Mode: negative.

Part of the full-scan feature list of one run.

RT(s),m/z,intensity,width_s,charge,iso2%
315,389.035,4.1e4,27,-,-
316,282.281,4.6e4,7,-,-
318,345.028,4.6e5,44,-,-
318,344.032,1.3e5,47,-,-
318,129.014,8.2e4,12,-,-
318,318.065,8.2e4,36,-,-
318,272.042,6.3e4,33,-,-
318,404.053,6.0e4,27,-,-
318,404.065,5.5e4,27,-,-
318,238.979,4.7e4,9,-,-
318,378.049,4.3e4,31,-,-
319,100.986,7.1e4,70,-,-
319,129.058,6.5e4,21,-,-
319,466.089,4.5e4,30,-,-
319,125.036,4.4e4,38,-,-
321,343.053,1.0e5,31,-,-
324,191.011,7.4e4,15,-,-
324,293.998,6.8e4,48,-,-
325,104.007,4.6e4,11,-,-
327,145.010,6.0e4,20,-,-
327,260.029,4.5e4,25,-,-
327,93.035,4.3e4,15,-,-
328,142.999,5.5e5,11,-,-
328,309.047,2.3e5,37,-,-
328,103.999,5.5e4,51,-,-
330,185.082,4.6e4,26,-,-
331,259.031,4.6e5,35,2,-
331,244.047,9.0e4,28,-,-
333,191.011,1.3e5,14,-,-
333,128.980,7.0e4,20,-,-
333,143.072,4.7e4,51,-,-
333,855.171,4.2e4,17,-,-
334,187.025,6.1e5,58,1,-
334,379.034,2.8e5,45,1,-
334,291.053,1.9e5,16,-,-
334,351.038,1.7e5,17,-,-
334,129.015,1.3e5,15,-,-
334,433.080,1.0e5,18,-,-
334,361.023,8.4e4,37,-,-
334,333.028,7.2e4,4,-,-
334,378.037,6.5e4,25,-,-
334,391.054,6.3e4,16,-,-
334,374.055,5.3e4,11,-,-
334,266.999,4.8e4,37,-,-
334,82.030,4.3e4,13,-,-
334,577.085,4.2e4,37,-,-
334,305.033,4.1e4,12,-,-
336,171.041,1.0e5,18,-,-
337,160.026,6.2e4,63,-,-
337,94.030,4.1e4,23,-,-
339,191.011,1.5e5,10,-,-
339,111.020,1.5e5,42,-,-
339,201.041,8.4e4,34,-,-
339,519.068,6.0e4,21,-,-
340,191.028,9.7e4,24,-,-
340,157.051,5.4e4,10,-,-
340,194.992,5.3e4,9,-,-
340,190.032,4.9e4,6,-,-
342,243.051,1.2e5,21,-,-
343,191.089,7.7e4,9,-,-
345,261.062,2.6e5,31,-,-
345,424.100,9.8e4,18,1,-
345,179.057,8.5e4,164,-,-
345,163.018,6.4e4,9,-,-
345,162.013,5.3e4,7,-,-
345,143.035,4.5e4,7,-,-
345,429.153,4.1e4,4,-,-
346,411.042,1.4e5,31,1,-
346,129.015,1.9e5,16,-,-
346,422.100,1.5e5,34,-,-
346,129.015,1.5e5,6,-,-
346,479.069,1.2e5,26,-,-
346,461.075,1.1e5,28,-,-
346,397.063,9.4e4,21,-,-
346,509.079,7.2e4,13,-,-
346,233.042,5.6e4,7,-,-
346,273.073,5.6e4,10,-,-
346,157.087,4.5e4,6,-,-
348,390.050,5.7e5,52,1,-
348,159.030,2.0e5,27,-,-
348,389.053,1.8e5,33,-,-
348,199.013,9.5e4,46,-,-
348,171.030,8.9e4,30,-,-
348,188.029,5.8e4,7,-,-
348,565.124,5.6e4,25,-,-
348,354.961,5.0e4,22,-,-
348,417.060,4.9e4,16,-,-
348,396.068,4.8e4,3,-,-
348,157.015,4.7e4,21,-,-
348,483.101,4.5e4,18,-,-
349,381.032,5.0e5,25,-,-
349,321.064,4.4e5,22,-,-
349,373.023,4.2e5,27,1,-
349,141.020,2.9e5,10,-,-
349,191.029,1.9e5,7,-,-
349,129.058,1.8e5,24,-,-
349,423.060,1.7e5,58,-,-
349,217.016,1.5e5,49,-,-
349,191.089,1.4e5,13,-,-
349,129.024,1.4e5,15,-,-
349,191.028,1.2e5,12,-,-
349,353.037,1.0e5,21,-,-
349,190.008,9.1e4,13,-,-
349,174.017,8.4e4,10,-,-
349,416.066,6.9e4,16,-,-
349,407.046,6.5e4,15,-,-
349,439.055,6.4e4,31,-,-
349,394.068,5.9e4,23,-,-
349,192.040,5.8e4,12,-,-
349,461.025,5.6e4,30,-,-
349,288.976,4.9e4,7,-,-
349,233.019,4.6e4,7,-,-
349,497.079,4.5e4,12,-,-
349,480.072,4.5e4,6,-,-
349,250.145,4.1e4,6,-,-
350,418.044,1.5e5,25,-,-
350,422.059,1.3e5,20,-,-
350,400.034,1.0e5,9,-,-
350,320.068,1.0e5,35,-,-
350,372.027,9.9e4,34,-,-
351,259.046,2.3e5,32,-,-
351,256.047,1.6e5,47,-,-
351,435.040,1.5e5,28,1,-
351,123.902,6.3e4,15,-,-
351,85.005,6.1e4,9,-,-
351,386.055,6.0e4,13,-,-
351,413.087,5.8e4,19,-,-
351,430.085,5.8e4,4,-,-
351,291.036,5.7e4,24,-,-
351,402.109,5.3e4,10,-,-
351,217.036,4.8e4,12,-,-
351,372.039,4.7e4,36,-,-
351,436.092,4.3e4,7,-,-
352,148.044,1.8e5,9,-,-
352,138.020,1.3e5,94,-,-
352,390.983,6.5e4,12,-,-
352,87.045,6.0e4,51,-,-
352,232.047,4.9e4,7,-,-
352,112.985,4.3e4,6,-,-
352,247.046,4.1e4,15,-,-
354,216.015,5.1e5,28,-,-
354,431.069,4.2e5,20,-,-
354,200.021,4.1e5,37,-,-
354,415.063,3.7e5,20,-,-
354,385.052,2.8e5,18,-,-
354,118.023,2.6e5,24,-,-
354,129.024,2.4e5,27,-,-
354,395.065,2.4e5,22,-,-
354,348.063,2.2e5,22,-,-
354,128.980,1.8e5,31,-,-
354,412.075,1.7e5,22,-,-
354,129.030,1.2e5,73,-,-
354,407.029,1.1e5,15,-,-
354,145.003,9.5e4,30,-,-
354,399.042,8.4e4,26,-,-
354,126.020,8.0e4,73,-,-
354,255.013,7.3e4,17,-,-
354,72.017,6.3e4,18,-,-
354,322.068,6.2e4,16,-,-
354,292.068,5.9e4,4,-,-
354,398.058,5.7e4,7,-,-
354,233.008,4.3e4,4,-,-
354,386.035,4.2e4,19,-,-
355,364.042,3.5e5,79,-,-
355,127.004,3.3e5,40,-,-
355,351.022,2.3e5,29,1,-
355,369.008,1.9e5,31,1,-
355,381.079,1.6e5,24,-,-
355,209.067,1.2e5,22,-,-
355,237.026,1.2e5,18,-,-
355,207.015,1.1e5,19,-,-
355,113.025,9.8e4,24,-,-
355,226.013,9.1e4,4,-,-
355,346.043,8.5e4,9,-,-
355,382.036,8.4e4,18,-,-
355,335.027,7.6e4,4,-,-
355,437.039,6.5e4,32,-,-
355,479.085,6.0e4,22,-,-
355,367.070,5.6e4,21,-,-
355,419.048,5.5e4,6,-,-
355,394.041,5.5e4,4,-,-
355,435.959,5.2e4,18,-,-
355,146.025,5.2e4,9,-,-
355,259.010,4.8e4,4,-,-
355,231.052,4.4e4,9,-,-
355,306.053,4.3e4,6,-,-
355,428.069,4.1e4,3,-,-
356,317.016,2.1e5,46,-,-
356,275.041,1.8e5,16,-,-
356,417.030,1.6e5,34,-,-
356,469.011,1.2e5,21,-,-
356,429.053,1.0e5,13,-,-
357,144.002,5.0e5,28,-,-
357,408.048,4.0e5,29,-,-
357,220.047,3.4e5,47,-,-
357,118.015,2.7e5,30,-,-
357,410.047,2.5e5,23,-,-
357,293.052,1.8e5,31,-,-
357,116.983,1.7e5,27,-,-
357,156.031,1.7e5,42,-,-
357,295.031,1.5e5,27,-,-
357,250.057,1.4e5,12,-,-
357,557.066,1.1e5,15,-,-
357,336.034,1.1e5,13,-,-
357,384.098,1.1e5,18,-,-
357,88.012,1.1e5,13,-,-
357,149.034,1.0e5,25,-,-
357,273.026,9.7e4,6,-,-
357,86.025,9.7e4,128,-,-
357,379.059,9.3e4,4,-,-
357,251.041,7.9e4,15,-,-
357,432.072,6.7e4,21,-,-
357,205.160,6.4e4,6,-,-
357,220.010,5.7e4,12,-,-
357,216.020,5.6e4,10,-,-
357,275.058,5.5e4,6,-,-
357,294.047,5.4e4,6,-,-
357,272.945,5.3e4,7,-,-
357,352.090,5.0e4,6,-,-
357,188.021,4.9e4,15,-,-
357,384.982,4.8e4,4,-,-
357,380.037,4.4e4,6,-,-
357,270.946,4.3e4,4,-,-
358,382.064,3.8e5,21,-,-
358,219.015,2.0e5,58,-,-
358,136.034,1.5e5,46,-,-
358,214.120,1.3e5,21,-,-
358,160.062,1.0e5,78,-,-
358,94.030,1.0e5,37,-,-
358,172.949,8.4e4,27,-,-
358,173.069,8.3e4,19,-,-
358,238.073,5.8e4,10,-,-
358,234.043,4.7e4,4,-,-
358,403.033,4.2e4,28,-,-
359,365.055,2.2e5,29,-,-
359,349.031,1.8e5,25,-,-
359,403.063,9.9e4,14,-,-
359,281.028,6.0e4,41,-,-
360,321.047,4.3e5,25,1,-
360,218.031,3.1e5,28,-,-
360,287.005,1.5e5,28,-,-
360,162.041,1.5e5,19,-,-
360,103.023,8.8e4,25,-,-
360,176.029,8.7e4,48,-,-
360,305.052,8.4e4,22,-,-
360,112.004,8.4e4,25,-,-
360,163.080,6.7e4,25,-,-
360,118.999,6.6e4,30,-,-
360,537.055,4.1e4,27,-,-
361,88.988,3.5e5,27,-,-
361,129.024,2.5e5,10,-,-
361,191.029,2.2e5,15,-,-
361,392.074,9.6e4,21,-,-
361,565.051,6.5e4,26,-,-
361,179.020,5.9e4,12,-,-
361,348.075,4.6e4,16,-,-
361,144.968,4.3e4,12,-,-
362,487.021,9.4e4,26,-,-
362,313.019,5.4e4,9,-,-
363,203.083,5.2e5,22,-,-
363,392.048,4.3e5,28,-,-
363,419.069,3.9e5,21,-,-
363,281.016,3.4e5,18,-,-
363,124.988,3.3e5,31,-,-
363,119.035,2.8e5,90,-,-
363,172.026,2.7e5,42,-,-
363,158.994,2.7e5,39,-,-
363,289.038,2.5e5,4,-,-
363,175.014,2.2e5,28,-,-
363,100.004,2.2e5,42,-,-
363,191.012,2.1e5,22,-,-
363,155.002,2.0e5,104,-,-
363,129.015,1.9e5,12,-,-
363,178.044,1.6e5,107,-,-
363,583.062,1.4e5,15,1,-
363,555.067,1.2e5,4,-,-
363,410.059,1.1e5,12,-,-
363,308.987,1.1e5,25,-,-
363,313.005,1.0e5,25,-,-
363,512.090,9.9e4,3,-,-
363,123.902,9.1e4,24,-,-
363,338.046,8.9e4,18,-,-
363,235.027,8.8e4,18,-,-
363,251.018,8.4e4,13,-,-
363,162.970,7.8e4,25,-,-
363,190.008,7.8e4,6,-,-
363,400.074,7.6e4,7,-,-
363,126.020,7.5e4,7,-,-
363,453.051,7.4e4,16,-,-
363,484.095,7.0e4,21,-,-
363,374.067,7.0e4,4,-,-
363,459.026,6.5e4,4,-,-
363,247.064,6.5e4,4,-,-
363,233.155,6.3e4,13,-,-
363,292.031,5.9e4,28,-,-
363,157.051,5.3e4,12,-,-
363,234.043,5.2e4,4,-,-
363,413.081,5.2e4,24,-,-
363,84.993,5.1e4,9,-,-
363,443.014,5.1e4,24,-,-
363,294.983,4.9e4,6,-,-
363,406.032,4.8e4,12,-,-
363,539.053,4.8e4,15,-,-
363,98.983,4.7e4,7,-,-
363,297.024,4.2e4,4,-,-
364,201.089,3.4e5,18,-,-
364,129.058,1.6e5,13,-,-
364,154.015,1.3e5,46,-,-
364,152.036,1.1e5,42,-,-
364,173.070,7.5e4,18,-,-
364,366.058,6.4e4,19,-,-
364,102.028,5.7e4,16,-,-
364,72.017,5.5e4,9,-,-
364,130.051,4.5e4,18,-,-
366,171.030,7.9e4,34,-,-
366,85.005,6.2e4,7,-,-
366,163.080,6.2e4,13,-,-
366,361.040,5.2e4,41,-,-
366,358.016,4.4e4,4,-,-
366,145.061,4.1e4,13,-,-
367,154.058,5.7e5,28,-,-
367,373.063,2.9e5,51,-,-
367,173.002,9.9e4,15,-,-
367,343.030,7.0e4,30,-,-
367,233.019,6.8e4,4,-,-
367,112.004,6.6e4,16,-,-
367,191.008,6.3e4,6,-,-
367,247.046,5.1e4,7,-,-
367,142.051,4.9e4,6,-,-
367,194.991,4.6e4,12,-,-
367,228.052,4.1e4,18,-,-
368,203.020,3.4e5,39,-,-
368,148.044,2.9e5,24,-,-
368,327.058,1.1e5,84,-,-
368,406.044,1.0e5,31,-,-
368,174.041,9.4e4,7,-,-
368,181.012,9.4e4,34,-,-
368,599.021,8.6e4,3,-,-
368,391.054,5.5e4,19,-,-
368,174.017,5.3e4,6,-,-
368,234.026,4.2e4,9,-,-
368,383.061,4.2e4,6,-,-
368,122.025,4.1e4,10,-,-
370,423.040,7.7e4,36,-,-
370,293.069,5.4e4,13,-,-
370,233.043,4.2e4,4,-,-
371,325.019,4.9e4,35,-,-
371,288.042,4.8e4,4,-,-
371,96.009,4.4e4,35,-,-
371,216.020,4.3e4,10,-,-
373,408.060,4.2e5,21,-,-
373,599.021,2.7e5,3,-,-
373,427.055,2.4e5,3,1,-
373,426.071,2.0e5,3,-,-
373,425.004,1.0e5,3,-,-
373,375.039,8.1e4,4,-,-
373,302.052,6.6e4,12,-,-
373,426.057,5.8e4,25,-,-
373,397.044,4.4e4,6,-,-
373,407.077,4.3e4,6,-,-
373,217.036,6.3e4,34,-,-
373,189.041,4.2e4,15,-,-
373,201.041,4.1e4,7,-,-
374,185.112,4.5e4,22,-,-
376,191.013,9.7e4,14,-,-
376,405.030,9.2e4,48,-,-
376,129.058,8.6e4,18,-,-
376,163.080,8.0e4,14,-,-
376,190.032,4.8e4,9,-,-
376,233.043,4.3e4,6,-,-
377,359.024,7.3e4,41,-,-
377,387.019,1.1e5,39,-,-
377,191.090,7.5e4,20,-,-
382,683.115,6.2e4,27,-,-
382,128.981,7.6e4,27,-,-
382,162.972,7.5e4,9,-,-
382,190.952,5.4e4,8,-,-
382,174.041,5.1e4,27,-,-
382,145.009,4.1e4,8,-,-
382,273.073,4.1e4,9,-,-
383,261.043,2.5e5,8,-,-
383,380.053,1.7e5,56,-,-
383,88.988,1.2e5,26,-,-
383,163.018,1.1e5,18,-,-
383,260.047,6.5e4,8,-,-
383,577.086,5.2e4,33,-,-
383,160.026,4.6e4,20,-,-
383,185.082,4.3e4,39,-,-
385,468.119,8.9e4,31,-,-
385,238.979,4.3e4,17,-,-
386,377.035,5.5e4,47,-,-
386,129.025,8.4e4,15,-,-
386,191.029,8.1e4,14,-,-
386,363.057,4.9e4,33,-,-
386,112.004,4.1e4,18,-,-
388,266.999,7.0e4,66,-,-
388,433.081,5.0e4,20,-,-
390,145.010,5.0e4,8,-,-
391,315.034,5.7e4,41,-,-
391,334.047,5.4e5,41,-,-
